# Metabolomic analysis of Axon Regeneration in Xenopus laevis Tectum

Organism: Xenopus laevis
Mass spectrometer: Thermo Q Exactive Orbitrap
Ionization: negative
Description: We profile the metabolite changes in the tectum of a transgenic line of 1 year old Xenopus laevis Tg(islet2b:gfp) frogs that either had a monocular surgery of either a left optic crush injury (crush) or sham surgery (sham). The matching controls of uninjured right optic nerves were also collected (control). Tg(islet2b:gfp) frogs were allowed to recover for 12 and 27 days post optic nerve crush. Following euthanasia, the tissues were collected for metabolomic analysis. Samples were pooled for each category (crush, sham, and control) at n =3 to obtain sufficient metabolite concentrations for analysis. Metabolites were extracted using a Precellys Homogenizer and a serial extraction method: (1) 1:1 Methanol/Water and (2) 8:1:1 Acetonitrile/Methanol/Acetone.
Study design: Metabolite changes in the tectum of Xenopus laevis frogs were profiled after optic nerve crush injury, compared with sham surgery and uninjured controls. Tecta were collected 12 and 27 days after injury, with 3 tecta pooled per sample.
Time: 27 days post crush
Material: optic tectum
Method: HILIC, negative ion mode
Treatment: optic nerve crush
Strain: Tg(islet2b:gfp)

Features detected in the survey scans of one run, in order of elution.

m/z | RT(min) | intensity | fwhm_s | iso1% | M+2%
421.2272 | 2.56 | 2.3e4 | 9 | 28 | -
248.9606 | 2.56 | 2.0e4 | 6 | - | -
158.8459 | 2.56 | 1.2e4 | 6 | - | -
129.9748 | 2.56 | 1.2e4 | 6 | - | -
231.9316 | 2.56 | 1.0e4 | 5 | - | -
173.0844 | 2.56 | 8.2e3 | 6 | - | -
259.8165 | 2.56 | 6.7e3 | 6 | - | -
166.8324 | 2.56 | 5.9e3 | 8 | - | -
114.0163 | 2.56 | 5.5e3 | 4 | - | -
146.9651 | 2.56 | 4.4e3 | 6 | - | -
156.0559 | 2.56 | 2.8e3 | 7 | - | -
87.7163 | 2.56 | 2.4e3 | 6 | - | -
162.9021 | 2.56 | 2.3e3 | 5 | - | -
128.9586 | 2.58 | 2.3e4 | 4 | - | -
148.0065 | 2.58 | 2.1e4 | 7 | - | -
257.8194 | 2.58 | 2.0e4 | 5 | - | -
255.8223 | 2.58 | 2.0e4 | 5 | - | -
186.0014 | 2.58 | 1.2e4 | 4 | - | -
139.0010 | 2.58 | 1.1e4 | 9 | - | -
189.9311 | 2.58 | 7.8e3 | 5 | - | -
102.9556 | 2.58 | 7.4e3 | 3 | - | -
196.9465 | 2.58 | 6.2e3 | 3 | - | -
182.8961 | 2.58 | 6.1e3 | 9 | - | -
235.9260 | 2.58 | 4.8e3 | 5 | - | -
181.0362 | 2.58 | 4.1e3 | 6 | - | -
174.8643 | 2.58 | 2.2e3 | 8 | - | -
145.9408 | 2.58 | 2.1e3 | 6 | - | -
170.0232 | 2.58 | 2.0e3 | 8 | - | -
217.8653 | 2.58 | 1.9e3 | 12 | - | -
789.4455 | 2.58 | 1.8e3 | 17 | - | -
204.9438 | 2.58 | 1.2e3 | 7 | - | -
166.0038 | 2.58 | 1.2e3 | 7 | - | -
107.9927 | 2.59 | 2.7e4 | 5 | - | -
88.0028 | 2.59 | 2.0e3 | 13 | - | -
253.8270 | 2.59 | 1.7e3 | 5 | - | -
126.9213 | 2.59 | 1.2e3 | 19 | - | -
112.9881 | 2.61 | 1.6e3 | 8 | - | -
87.7207 | 2.63 | 2.4e3 | 6 | - | -
789.4780 | 2.63 | 8.3e2 | 4 | - | -
312.9732 | 2.68 | 2.6e3 | 32 | - | -
87.7282 | 2.68 | 1.1e3 | 6 | - | -
193.8151 | 2.70 | 2.6e4 | 13 | - | -
68.9944 | 2.70 | 1.6e4 | 9 | - | -
138.8591 | 2.70 | 9.8e3 | 4 | - | -
264.9347 | 2.70 | 7.2e3 | 21 | - | -
190.9279 | 2.72 | 3.2e4 | 6 | - | -
107.9927 | 2.72 | 2.0e4 | 7 | - | -
200.8050 | 2.72 | 6.2e3 | 6 | - | -
194.9881 | 2.72 | 5.9e3 | 7 | - | -
181.0361 | 2.72 | 5.8e3 | 8 | - | -
173.0844 | 2.72 | 5.7e3 | 12 | - | -
171.0072 | 2.72 | 5.3e3 | 5 | - | -
235.9260 | 2.72 | 4.9e3 | 16 | - | -
236.0807 | 2.72 | 1.6e3 | 17 | - | -
173.0043 | 2.72 | 1.5e3 | 23 | - | -
124.9233 | 2.72 | 1.4e3 | 7 | - | -
204.7912 | 2.72 | 1.2e3 | 18 | - | -
206.7888 | 2.72 | 9.6e2 | 6 | - | -
135.0303 | 2.73 | 2.7e4 | 15 | 11 | -
135.9700 | 2.73 | 1.2e4 | 7 | - | -
167.9310 | 2.73 | 3.0e3 | 19 | - | -
284.0812 | 2.73 | 3.0e3 | 5 | - | -
177.8648 | 2.73 | 2.5e3 | 14 | - | -
288.0876 | 2.73 | 2.0e3 | 19 | - | -
87.7243 | 2.73 | 1.2e3 | 31 | - | -
171.8313 | 2.73 | 1.0e3 | 9 | - | -
149.0098 | 2.73 | 1.0e3 | 6 | - | -
332.9223 | 2.75 | 4.4e3 | 9 | - | -
87.7256 | 2.75 | 1.6e3 | 8 | - | -
161.8491 | 2.75 | 1.5e3 | 21 | - | -
126.9040 | 2.75 | 1.5e3 | 21 | - | -
257.9191 | 2.75 | 1.1e3 | 18 | - | -
215.8682 | 2.77 | 3.1e3 | 21 | - | -
259.0012 | 2.77 | 1.9e3 | 26 | - | -
635.9096 | 2.77 | 9.6e2 | 7 | - | -
139.0010 | 2.79 | 1.1e4 | 12 | - | -
162.9021 | 2.79 | 3.5e3 | 23 | - | -
156.0557 | 2.79 | 2.4e3 | 6 | - | -
232.9323 | 2.79 | 1.0e3 | 10 | - | -
212.9206 | 2.79 | 1.0e3 | 8 | - | -
392.1926 | 2.79 | 9.9e2 | 7 | - | -
148.9517 | 2.80 | 3.2e3 | 13 | - | -
150.0023 | 2.82 | 9.6e2 | 8 | - | -
193.8151 | 2.84 | 3.0e4 | 9 | - | -
180.9724 | 2.84 | 2.5e4 | 14 | - | -
243.7553 | 2.84 | 4.3e3 | 21 | - | -
391.1894 | 2.84 | 3.2e3 | 17 | - | -
400.9097 | 2.84 | 2.1e3 | 18 | - | -
135.0190 | 2.84 | 1.5e3 | 35 | - | -
222.8111 | 2.84 | 1.5e3 | 17 | - | -
254.0123 | 2.84 | 1.2e3 | 13 | - | -
520.9107 | 2.84 | 1.2e3 | 13 | - | -
423.2228 | 2.84 | 1.1e3 | 12 | - | -
120.9268 | 2.84 | 9.0e2 | 12 | - | -
136.8610 | 2.86 | 2.7e4 | 13 | - | -
255.8223 | 2.86 | 2.5e4 | 21 | - | -
257.8193 | 2.86 | 2.5e4 | 21 | - | -
170.8702 | 2.86 | 2.0e4 | 12 | - | -
68.9944 | 2.86 | 2.0e4 | 19 | - | -
198.8080 | 2.86 | 1.9e4 | 18 | - | -
248.9606 | 2.86 | 1.8e4 | 21 | - | -
135.9700 | 2.86 | 1.5e4 | 13 | - | -
214.1347 | 2.86 | 1.4e4 | 20 | 22 | -
231.9315 | 2.86 | 1.2e4 | 20 | - | -
200.1189 | 2.86 | 1.2e4 | 18 | - | -
381.1604 | 2.86 | 1.1e4 | 21 | 23 | -
209.8334 | 2.86 | 1.1e4 | 20 | - | -
316.9481 | 2.86 | 9.2e3 | 17 | - | -
328.1282 | 2.86 | 8.9e3 | 21 | - | -
386.0750 | 2.86 | 8.1e3 | 18 | - | -
194.9882 | 2.86 | 8.1e3 | 27 | - | -
206.0125 | 2.86 | 6.7e3 | 21 | - | -
203.7987 | 2.86 | 6.5e3 | 26 | - | -
155.9697 | 2.86 | 5.7e3 | 8 | - | -
126.8800 | 2.86 | 4.8e3 | 10 | - | -
294.9824 | 2.86 | 4.7e3 | 28 | - | -
245.9474 | 2.86 | 4.0e3 | 20 | - | -
207.9182 | 2.86 | 3.6e3 | 21 | - | -
277.1308 | 2.86 | 3.5e3 | 22 | - | -
150.9407 | 2.86 | 3.3e3 | 15 | - | -
188.9326 | 2.86 | 3.1e3 | 6 | - | -
153.9913 | 2.86 | 2.9e3 | 29 | - | -
169.8733 | 2.86 | 2.8e3 | 14 | - | -
119.9459 | 2.86 | 2.6e3 | 7 | - | -
452.9235 | 2.86 | 2.5e3 | 18 | - | -
182.9880 | 2.86 | 2.3e3 | 15 | - | -
138.9059 | 2.86 | 2.2e3 | 16 | - | -
110.9989 | 2.86 | 2.2e3 | 28 | - | -
179.8620 | 2.86 | 1.8e3 | 28 | - | -
112.9967 | 2.86 | 1.7e3 | 31 | - | -
245.9888 | 2.86 | 1.5e3 | 31 | - | -
91.8758 | 2.86 | 1.4e3 | 50 | - | -
195.8037 | 2.86 | 1.4e3 | 16 | - | -
121.0033 | 2.86 | 1.3e3 | 43 | - | -
166.0038 | 2.86 | 1.2e3 | 14 | - | -
209.0040 | 2.86 | 7.9e2 | 6 | - | -
196.8109 | 2.87 | 1.4e4 | 26 | - | -
138.0046 | 2.87 | 3.4e3 | 21 | - | -
167.8360 | 2.87 | 2.7e3 | 17 | - | -
87.7199 | 2.87 | 2.2e3 | 7 | - | -
208.8264 | 2.87 | 1.7e3 | 22 | - | -
181.8371 | 2.87 | 1.4e3 | 8 | - | -
257.0468 | 2.87 | 1.3e3 | 28 | - | -
155.8733 | 2.89 | 2.8e4 | 17 | - | -
158.8459 | 2.89 | 2.0e4 | 12 | - | -
186.0014 | 2.89 | 1.8e4 | 7 | - | -
138.8592 | 2.89 | 1.7e4 | 9 | - | -
186.1031 | 2.89 | 1.6e4 | 18 | 11 | -
123.9010 | 2.89 | 1.4e4 | 7 | - | -
146.9377 | 2.89 | 1.4e4 | 7 | - | -
172.8672 | 2.89 | 1.3e4 | 7 | - | -
221.8003 | 2.89 | 1.1e4 | 7 | - | -
191.8546 | 2.89 | 1.0e4 | 7 | - | -
214.8797 | 2.89 | 9.3e3 | 6 | - | -
259.8165 | 2.89 | 9.1e3 | 21 | - | -
189.9311 | 2.89 | 9.1e3 | 21 | - | -
178.8148 | 2.89 | 8.6e3 | 7 | - | -
157.8717 | 2.89 | 8.4e3 | 21 | - | -
223.7985 | 2.89 | 8.2e3 | 7 | - | -
182.8961 | 2.89 | 7.6e3 | 12 | - | -
185.8651 | 2.89 | 7.3e3 | 5 | - | -
222.8296 | 2.89 | 6.7e3 | 7 | - | -
176.8167 | 2.89 | 6.4e3 | 12 | - | -
125.8992 | 2.89 | 6.3e3 | 6 | - | -
224.8267 | 2.89 | 6.1e3 | 16 | - | -
136.9088 | 2.89 | 5.6e3 | 10 | - | -
157.8703 | 2.89 | 5.5e3 | 13 | - | -
258.9161 | 2.89 | 5.0e3 | 15 | - | -
225.7956 | 2.89 | 4.9e3 | 14 | - | -
179.9021 | 2.89 | 4.8e3 | 12 | - | -
159.8779 | 2.89 | 4.7e3 | 5 | - | -
220.8140 | 2.89 | 4.7e3 | 24 | - | -
384.9358 | 2.89 | 4.5e3 | 21 | - | -
142.8957 | 2.89 | 4.4e3 | 25 | - | -
298.0967 | 2.89 | 4.0e3 | 15 | - | -
197.8893 | 2.89 | 3.9e3 | 13 | - | -
157.8622 | 2.89 | 3.9e3 | 14 | - | -
224.8033 | 2.89 | 3.9e3 | 6 | - | -
307.9611 | 2.89 | 3.8e3 | 16 | - | -
275.8243 | 2.89 | 3.7e3 | 6 | - | -
118.0036 | 2.89 | 3.5e3 | 25 | - | -
161.8749 | 2.89 | 3.5e3 | 5 | - | -
418.0812 | 2.89 | 3.2e3 | 23 | - | -
216.8768 | 2.89 | 3.0e3 | 12 | - | -
159.8686 | 2.89 | 2.9e3 | 18 | - | -
163.8462 | 2.89 | 2.9e3 | 6 | - | -
265.8511 | 2.89 | 2.7e3 | 15 | - | -
128.8771 | 2.89 | 2.7e3 | 15 | - | -
141.8671 | 2.89 | 2.7e3 | 12 | - | -
221.8522 | 2.89 | 2.5e3 | 17 | - | -
144.8940 | 2.89 | 2.5e3 | 8 | - | -
273.8275 | 2.89 | 2.4e3 | 21 | - | -
145.9408 | 2.89 | 2.4e3 | 5 | - | -
288.0878 | 2.89 | 2.3e3 | 9 | - | -
204.9437 | 2.89 | 2.3e3 | 10 | - | -
174.8643 | 2.89 | 2.2e3 | 13 | - | -
159.8592 | 2.89 | 2.2e3 | 9 | - | -
226.8238 | 2.89 | 2.2e3 | 15 | - | -
197.8011 | 2.89 | 2.2e3 | 12 | - | -
253.8269 | 2.89 | 2.1e3 | 9 | - | -
